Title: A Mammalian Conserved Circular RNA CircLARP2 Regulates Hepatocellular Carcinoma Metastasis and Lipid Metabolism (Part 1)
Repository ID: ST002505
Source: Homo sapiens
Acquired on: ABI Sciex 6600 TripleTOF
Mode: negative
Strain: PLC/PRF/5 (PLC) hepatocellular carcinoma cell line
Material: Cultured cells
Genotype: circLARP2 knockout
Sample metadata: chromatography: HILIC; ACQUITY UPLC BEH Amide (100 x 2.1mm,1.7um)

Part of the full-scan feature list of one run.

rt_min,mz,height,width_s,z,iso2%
4.96,71.014,1.9e3,5,-,-
4.96,534.923,1.9e3,13,-,-
4.96,113.024,1.9e3,7,-,-
4.96,296.138,1.7e3,5,-,-
4.96,589.978,1.7e3,3,-,-
4.96,593.958,1.7e3,5,-,-
4.96,687.963,1.4e3,7,-,-
4.96,101.025,1.3e3,4,-,-
4.97,212.032,8.4e3,4,-,-
4.97,296.048,4.0e3,4,-,-
4.97,614.925,3.7e3,3,-,-
4.97,119.035,2.3e3,7,-,-
4.97,781.387,1.5e3,5,-,-
4.98,382.027,7.6e3,4,-,-
4.98,378.052,6.3e3,3,-,-
4.98,460.053,6.2e3,3,-,-
4.98,516.950,5.6e3,4,-,-
4.98,474.013,4.2e3,3,-,-
4.98,255.136,3.9e3,3,-,-
4.98,294.035,3.2e3,3,-,-
4.98,640.037,2.3e3,3,-,-
4.98,206.010,2.1e3,3,-,-
4.98,242.062,2.0e3,6,-,-
4.99,253.115,7.9e3,4,-,-
4.99,417.121,5.0e3,4,-,-
4.99,624.057,4.7e3,4,-,-
4.99,722.038,2.9e3,3,-,-
4.99,546.031,2.8e3,3,-,-
4.99,230.048,2.7e3,4,-,-
4.99,558.039,1.9e3,4,-,-
4.99,344.071,1.7e3,5,-,-
4.99,157.124,1.5e3,7,-,-
4.99,212.093,1.4e3,6,-,-
4.99,781.374,1.4e3,7,-,-
4.99,777.081,9.8e2,9,-,-
5.00,664.983,8.6e3,4,-,-
5.00,202.048,7.1e3,6,-,-
5.00,828.992,5.2e3,3,-,-
5.00,754.978,4.0e3,4,-,-
5.00,503.095,3.4e3,5,-,-
5.00,884.033,3.2e3,3,-,-
5.00,663.133,3.1e3,5,-,-
5.00,590.969,3.0e3,3,-,-
5.00,171.028,2.7e3,7,-,-
5.00,710.039,2.6e3,4,-,-
5.00,513.081,2.5e3,4,-,-
5.00,628.039,2.4e3,4,-,-
5.00,531.068,2.0e3,7,-,-
5.00,810.016,1.9e3,5,-,-
5.00,1056.029,1.9e3,5,-,-
5.00,127.001,1.2e3,7,-,-
5.00,358.941,1.0e3,3,-,-
5.02,530.056,7.8e3,6,-,-
5.02,263.014,5.4e3,6,-,-
5.02,569.006,5.3e3,7,-,-
5.02,1032.066,4.3e3,4,-,-
5.02,836.977,4.3e3,5,1,-
5.02,333.102,4.2e3,5,-,-
5.02,910.992,4.0e3,4,-,-
5.02,677.089,3.8e3,5,-,-
5.02,918.980,3.8e3,5,-,-
5.02,181.010,3.3e3,4,-,-
5.02,293.007,3.2e3,3,-,-
5.02,328.985,2.8e3,7,-,-
5.02,580.116,2.7e3,4,-,-
5.02,99.006,2.7e3,4,-,-
5.02,630.034,2.5e3,4,-,-
5.02,667.110,2.1e3,3,-,-
5.02,952.072,1.9e3,5,-,-
5.02,195.450,1.5e3,4,-,-
5.02,1138.027,1.4e3,5,-,-
5.02,613.063,1.4e3,8,-,-
5.02,652.008,1.4e3,5,-,-
5.02,476.064,1.1e3,3,-,-
5.02,488.068,1.1e3,5,-,-
5.03,415.111,8.3e3,5,-,-
5.03,825.120,7.6e3,5,-,-
5.03,907.120,6.0e3,3,-,-
5.03,492.986,5.1e3,7,-,-
5.03,876.055,4.9e3,5,-,-
5.03,950.044,4.5e3,3,-,-
5.03,958.045,4.3e3,5,-,-
5.03,694.071,4.1e3,7,-,-
5.03,291.007,3.6e3,8,-,-
5.03,1114.078,3.1e3,8,-,-
5.03,463.010,3.1e3,3,-,-
5.03,1000.992,3.1e3,5,-,-
5.03,827.136,2.9e3,4,-,-
5.03,869.058,2.6e3,4,-,-
5.03,609.091,2.1e3,7,-,-
5.03,1156.999,1.2e3,4,-,-
5.03,734.010,1.2e3,7,-,-
5.04,345.015,7.3e3,8,-,-
5.04,732.013,6.7e3,6,-,-
5.04,612.071,6.0e3,3,-,-
5.04,1141.021,5.2e3,7,-,-
5.04,299.005,3.0e3,9,-,-
5.04,1071.122,2.9e3,5,-,-
5.04,712.040,2.5e3,4,-,-
5.04,1153.134,2.0e3,3,-,-
